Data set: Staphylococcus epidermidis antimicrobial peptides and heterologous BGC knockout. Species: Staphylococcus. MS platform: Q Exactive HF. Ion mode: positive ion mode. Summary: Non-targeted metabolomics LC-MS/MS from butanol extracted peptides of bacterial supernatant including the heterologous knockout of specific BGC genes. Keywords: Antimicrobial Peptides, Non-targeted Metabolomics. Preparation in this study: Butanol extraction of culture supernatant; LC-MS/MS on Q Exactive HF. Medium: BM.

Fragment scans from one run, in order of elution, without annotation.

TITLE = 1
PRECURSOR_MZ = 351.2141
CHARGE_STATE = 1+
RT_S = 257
m/z (Th)	Int.
56.9657	6
129.8897	5
144.0806	22
150.0461	5
208.2061	10
237.2326	14
263.1323	37
281.1086	6
281.1423	100
303.3350	15
333.1708	37

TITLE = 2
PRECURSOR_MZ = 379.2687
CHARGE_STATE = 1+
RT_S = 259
m/z (Th)	Int.
57.0705	18
58.0740	7
129.9503	2
210.1326	3
211.1345	5
212.1376	3
219.0742	8
219.1741	3
259.0373	2
277.1812	3
294.2088	3
295.2107	3
296.1947	8
297.0908	5
303.1902	3
303.3103	3
303.3458	3
304.1927	6
305.1956	11
338.1151	4
361.2543	3
379.2682	100

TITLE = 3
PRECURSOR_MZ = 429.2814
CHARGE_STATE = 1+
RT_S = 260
m/z (Th)	Int.
73.0476	4
91.0579	8
167.0558	5
199.7637	3
199.7849	3
219.0785	10
303.3297	4
355.2379	10
359.0221	3
387.2348	12
429.2809	100

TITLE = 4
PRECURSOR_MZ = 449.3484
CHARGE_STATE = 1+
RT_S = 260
m/z (Th)	Int.
57.0706	12
74.0970	100
94.0614	1
209.1283	3
275.1760	1
292.2021	4
293.1857	5
302.1862	9
358.2495	1
376.2591	99
449.3484	3

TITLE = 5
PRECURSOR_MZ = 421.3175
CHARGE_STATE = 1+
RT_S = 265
m/z (Th)	Int.
57.0706	4
88.0577	1
146.0600	6
188.0705	6
209.1289	3
218.1285	2
234.2218	14
292.2026	4
293.1853	5
302.1859	11
303.3096	2
303.3493	3
376.2592	100
376.3146	3

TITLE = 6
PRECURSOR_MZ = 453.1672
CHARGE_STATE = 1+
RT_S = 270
m/z (Th)	Int.
236.2188	25
303.3208	100
429.1241	26

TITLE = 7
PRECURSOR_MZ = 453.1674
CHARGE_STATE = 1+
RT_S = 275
m/z (Th)	Int.
203.0057	4
217.9749	12
218.0003	10
303.3179	6
333.1110	4
400.4542	4
427.3195	4
453.1686	100

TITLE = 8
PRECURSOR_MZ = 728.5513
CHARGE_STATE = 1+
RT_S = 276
m/z (Th)	Int.
56.9598	4
57.0706	14
59.0499	13
60.0272	3
74.0970	100
89.0605	5
201.8139	3
219.0674	11
399.1688	4
477.2834	4

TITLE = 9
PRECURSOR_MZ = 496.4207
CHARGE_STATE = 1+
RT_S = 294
m/z (Th)	Int.
57.0705	6
69.9825	5
74.0970	100
184.0741	10
219.0638	16
272.1232	5
303.3243	5
442.2057	5

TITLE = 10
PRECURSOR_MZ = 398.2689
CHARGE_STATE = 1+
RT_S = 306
m/z (Th)	Int.
55.0549	25
69.0706	25
93.0704	32
100.0759	23
103.0548	69
105.0705	28
107.0496	32
107.0859	29
119.0860	24
120.0810	28
121.1016	39
131.0493	78
135.1171	33
160.1119	37
163.1484	50
205.1945	47
220.1697	35
233.1901	100
250.2169	32
303.3117	26
352.2639	87
380.2599	73

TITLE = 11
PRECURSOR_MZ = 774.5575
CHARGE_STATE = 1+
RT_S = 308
m/z (Th)	Int.
55.9914	2
57.0342	3
59.0498	20
74.0970	4
82.9312	2
85.8775	2
101.0601	100
115.0758	2
117.0912	3
286.8137	2
303.3265	4
572.8809	2

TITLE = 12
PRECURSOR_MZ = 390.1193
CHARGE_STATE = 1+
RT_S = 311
m/z (Th)	Int.
55.0549	14
57.0706	6
73.0654	13
95.1040	2
105.0704	2
129.1277	3
172.8623	2
175.0205	4
182.0493	5
186.1250	2
190.9983	7
191.9936	6
216.9795	3
218.9934	14
229.0189	2
234.0041	6
240.1453	2
245.2029	2
261.9990	100
303.3106	3
390.1179	3

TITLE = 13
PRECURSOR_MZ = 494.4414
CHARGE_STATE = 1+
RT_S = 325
m/z (Th)	Int.
57.0707	15
69.0708	3
74.0970	100
85.0228	3
123.0175	3
128.9887	3
180.1750	5
219.0421	6
219.0671	6
261.2831	3
293.2577	5
303.3332	3
336.8028	5
346.3472	3

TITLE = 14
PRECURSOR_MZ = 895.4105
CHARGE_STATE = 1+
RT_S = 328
m/z (Th)	Int.
74.0972	15
89.0594	9
105.9736	9
123.0417	100
219.0565	24
240.0362	9
263.0678	83
268.8560	8
277.0839	17
305.0788	19
308.7368	8
806.5482	10
853.5705	24
895.4189	20

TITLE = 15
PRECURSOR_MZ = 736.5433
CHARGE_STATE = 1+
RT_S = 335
m/z (Th)	Int.
57.0706	11
59.0499	4
74.0970	100
219.0428	3
219.0650	1
312.1977	1
314.2140	1
327.0806	3
383.1393	4
439.2022	6
495.2652	10
551.3322	4
607.3936	4

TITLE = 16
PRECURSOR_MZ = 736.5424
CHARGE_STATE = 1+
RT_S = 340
m/z (Th)	Int.
57.0705	12
74.0970	100
327.0771	2
383.1408	3
439.2032	6
495.2657	11
551.3286	7
607.3917	4
663.4536	1

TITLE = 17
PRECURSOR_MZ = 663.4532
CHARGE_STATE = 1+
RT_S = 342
m/z (Th)	Int.
55.0280	4
55.0313	2
57.0706	23
74.0967	2
147.1166	2
217.0298	4
251.0465	3
303.3372	1
307.1101	2
327.0778	37
327.1231	1
383.1404	45
439.2029	64
495.2658	100
551.2261	1
551.3282	40
607.3900	10

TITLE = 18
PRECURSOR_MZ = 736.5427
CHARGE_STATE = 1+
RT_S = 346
m/z (Th)	Int.
57.0705	14
74.0970	100
216.8936	1
216.9206	1
327.0776	2
383.1400	5
439.2029	7
495.2659	10
551.3284	6
607.3898	4
663.4551	1

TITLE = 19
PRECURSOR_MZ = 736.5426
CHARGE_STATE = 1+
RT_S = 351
m/z (Th)	Int.
57.0705	13
59.0498	1
74.0970	100
303.3329	2
327.0786	2
383.1414	5
439.2028	7
495.2657	10
551.3278	6
607.3950	3
663.4532	1

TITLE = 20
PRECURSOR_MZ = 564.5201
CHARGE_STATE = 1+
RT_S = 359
m/z (Th)	Int.
57.0706	11
59.0499	4
74.0970	100
97.9428	3
159.0448	4
303.3340	19
350.2268	3
518.3538	4

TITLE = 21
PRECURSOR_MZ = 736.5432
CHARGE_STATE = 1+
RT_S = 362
m/z (Th)	Int.
57.0706	14
59.0499	3
74.0970	100
185.1555	1
303.3328	4
327.0783	3
345.1605	1
383.1392	5
439.2033	6
495.2661	11
551.3286	11
607.3942	7
663.4507	3

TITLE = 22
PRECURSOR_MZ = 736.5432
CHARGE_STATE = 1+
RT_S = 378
m/z (Th)	Int.
57.0706	13
59.0498	1
74.0970	100
303.3120	1
303.3436	2
327.0789	2
352.3109	1
383.1402	5
439.2018	7
495.2676	12
551.3325	5
607.3879	4
663.4524	1

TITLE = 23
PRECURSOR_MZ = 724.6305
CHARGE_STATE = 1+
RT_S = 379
m/z (Th)	Int.
57.0706	20
71.0861	4
74.0970	100
97.9677	3
154.0614	3
211.1719	3
211.7669	3
219.0409	13

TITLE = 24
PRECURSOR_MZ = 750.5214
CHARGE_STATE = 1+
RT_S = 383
m/z (Th)	Int.
55.0630	4
57.0706	15
59.0499	6
74.0970	100
82.0327	4
173.9282	4
303.3450	7
334.2966	4
464.2126	4
621.3704	7
693.3435	6
709.3823	28

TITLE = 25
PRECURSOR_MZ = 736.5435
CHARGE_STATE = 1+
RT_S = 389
m/z (Th)	Int.
57.0706	13
59.0498	3
73.0291	1
74.0970	100
327.0780	2
383.1405	5
439.2043	7
495.2668	12
551.3283	7
607.3873	3

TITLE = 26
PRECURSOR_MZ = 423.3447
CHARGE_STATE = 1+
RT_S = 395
m/z (Th)	Int.
303.3129	13
303.3529	13
308.1480	6
423.3440	100

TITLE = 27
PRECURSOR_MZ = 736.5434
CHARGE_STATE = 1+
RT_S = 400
m/z (Th)	Int.
57.0705	11
59.0499	7
73.0288	2
74.0970	100
109.9118	1
303.3346	3
327.0775	2
383.1403	5
439.2030	7
495.2668	11
551.3264	5
607.3874	5

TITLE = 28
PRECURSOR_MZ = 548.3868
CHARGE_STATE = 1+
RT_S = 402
m/z (Th)	Int.
57.0708	11
74.0970	100
81.0706	3
187.0681	4
201.0782	3
210.1852	34
211.1887	20
303.3125	8
303.3490	5
385.1776	3
469.4274	3
541.6386	4

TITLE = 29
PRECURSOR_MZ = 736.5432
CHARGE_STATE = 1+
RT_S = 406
m/z (Th)	Int.
57.0706	14
59.0499	2
74.0970	100
130.8656	1
197.8558	1
303.3317	3
327.0795	3
383.1403	5
384.1905	1
439.2015	9
479.5331	1
495.2658	11
551.3215	7
607.3862	3

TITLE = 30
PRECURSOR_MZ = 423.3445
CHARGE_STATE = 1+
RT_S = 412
m/z (Th)	Int.
219.0100	14
340.3495	4
423.3445	100

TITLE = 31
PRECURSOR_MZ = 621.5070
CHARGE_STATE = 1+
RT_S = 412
m/z (Th)	Int.
59.9783	4
69.0545	6
152.9483	4
216.8400	19
216.8748	5
303.3310	9
323.2562	15
471.4614	5
621.5096	100

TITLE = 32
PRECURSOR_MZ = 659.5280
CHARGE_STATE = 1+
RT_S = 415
m/z (Th)	Int.
57.0705	12
74.0971	48
145.9791	6
165.9972	5
170.9646	6
193.8165	5
216.9848	42
303.3307	11
306.1245	12
362.1885	25
418.2498	48
474.3132	100
530.3742	56
565.4368	7
586.4354	21

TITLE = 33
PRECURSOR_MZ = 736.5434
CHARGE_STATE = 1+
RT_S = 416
m/z (Th)	Int.
57.0706	14
59.0498	4
62.9668	1
74.0970	100
87.0446	1
162.8310	1
303.3151	4
327.0783	3
383.1405	5
439.2025	10
495.2673	13
551.3270	5
607.3907	5
663.4469	2
671.9095	2

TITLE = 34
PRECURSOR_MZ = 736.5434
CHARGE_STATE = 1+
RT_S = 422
m/z (Th)	Int.
57.0705	13
59.0497	3
74.0970	100
87.9591	1
303.3232	4
327.0750	3
383.1375	6
439.2034	7
495.2641	10
551.3303	7
607.3883	3

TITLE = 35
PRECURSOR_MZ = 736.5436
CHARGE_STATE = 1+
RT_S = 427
m/z (Th)	Int.
57.0705	11
59.0497	1
74.0970	100
253.8281	1
303.3249	3
327.0782	2
383.1394	7
439.2028	7
495.2659	11
516.2863	1
551.3295	8
607.3893	5

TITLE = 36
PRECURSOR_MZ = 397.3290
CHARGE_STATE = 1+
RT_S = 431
m/z (Th)	Int.
57.0705	4
62.9824	4
64.9779	6
132.8671	4
219.0100	14
380.9019	5
397.3290	100

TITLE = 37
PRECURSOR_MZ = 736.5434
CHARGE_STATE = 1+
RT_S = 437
m/z (Th)	Int.
57.0706	13
74.0971	100
228.2602	2
303.3290	5
327.0777	4
383.1397	5
439.2027	7
495.2672	12
551.3276	6
607.3835	3

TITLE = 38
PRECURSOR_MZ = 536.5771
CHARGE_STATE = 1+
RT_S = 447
m/z (Th)	Int.
57.0705	5
71.0858	6
74.0969	16
104.0908	5
279.3333	7
284.2936	14
303.3396	15
536.5771	100

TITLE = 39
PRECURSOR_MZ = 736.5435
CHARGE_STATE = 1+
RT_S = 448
m/z (Th)	Int.
57.0705	15
74.0970	100
106.9116	1
228.8977	2
303.3204	5
383.1388	5
439.2032	7
482.6841	2
495.2649	11
551.3275	6
607.3870	4

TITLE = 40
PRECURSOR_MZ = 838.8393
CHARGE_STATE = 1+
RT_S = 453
m/z (Th)	Int.
74.0971	4
90.9772	53
112.9313	3
158.9640	51
226.9515	100
294.9370	4
303.3391	8
362.9286	12
430.9154	4
719.6402	2

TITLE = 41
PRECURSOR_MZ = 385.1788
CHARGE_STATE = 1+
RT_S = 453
m/z (Th)	Int.
72.0359	3
73.0289	12
102.8479	3
121.1547	3
174.0759	29
227.8418	3
285.7903	4
303.3255	7
317.1341	13
341.1509	4
385.1776	100

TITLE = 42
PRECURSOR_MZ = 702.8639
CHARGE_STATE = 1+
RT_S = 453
m/z (Th)	Int.
90.9771	74
158.9641	67
217.0828	5
226.9514	100
294.9391	3
303.3195	1
362.9272	6

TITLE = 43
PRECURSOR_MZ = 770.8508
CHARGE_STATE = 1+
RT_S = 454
m/z (Th)	Int.
90.9771	56
158.9641	53
217.9847	1
218.0096	2
226.9514	100
294.9384	4
362.9263	9
430.9119	2
770.8488	2

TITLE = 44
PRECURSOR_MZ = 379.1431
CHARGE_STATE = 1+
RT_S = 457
m/z (Th)	Int.
90.9482	8
90.9830	7
156.9697	42
158.0267	9
174.0204	11
184.9650	11
186.0207	12
202.9747	24
213.0321	11
218.8526	23
220.9850	10
241.0267	51
255.0404	10
259.0364	34
273.0529	7
282.0536	11
297.0893	100
303.3379	9
315.1002	10
338.1151	86
356.1258	26
379.1430	12
